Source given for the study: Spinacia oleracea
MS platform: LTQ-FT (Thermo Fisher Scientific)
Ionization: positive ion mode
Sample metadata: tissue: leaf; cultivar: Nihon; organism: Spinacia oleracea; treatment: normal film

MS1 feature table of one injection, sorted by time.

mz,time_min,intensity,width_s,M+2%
168.102,14.15,1.2e4,8,-
502.611,14.15,9.8e3,11,-
425.288,14.15,9.4e3,8,-
394.911,14.15,9.4e3,15,-
1268.792,14.15,9.2e3,8,-
921.443,14.15,9.2e3,15,-
460.726,14.15,8.6e3,13,-
551.353,14.28,1.2e4,104,-
552.833,14.28,9.2e3,6,-
541.281,14.31,1.1e4,33,-
460.712,14.31,8.0e3,8,-
789.818,14.44,8.0e3,13,-
497.116,14.44,7.6e3,11,-
921.402,14.47,8.2e3,23,-
308.001,14.47,8.2e3,31,-
247.129,14.47,8.1e3,8,-
614.272,14.51,1.1e4,19,-
478.138,14.51,8.4e3,8,-
270.155,14.51,8.1e3,8,-
551.227,14.54,1.9e4,6,-
394.906,14.57,7.8e3,54,-
374.109,14.60,2.2e4,8,-
614.264,14.73,1.1e4,19,-
552.839,14.73,9.2e3,23,-
394.886,14.73,7.8e3,10,-
811.919,14.76,2.6e4,187,-
664.173,14.76,1.4e4,8,-
541.282,14.79,1.0e4,21,-
385.171,14.82,2.3e4,7,-
691.073,14.82,1.5e4,6,-
789.795,14.82,1.1e4,9,-
423.127,14.82,9.0e3,7,-
394.903,14.82,8.8e3,13,-
1105.690,14.82,8.4e3,28,-
425.278,14.82,7.9e3,11,-
198.112,14.88,2.1e4,9,-
350.117,14.88,2.0e4,65,-
552.845,14.88,1.3e4,46,-
425.270,14.88,9.4e3,11,-
460.709,14.88,9.3e3,28,-
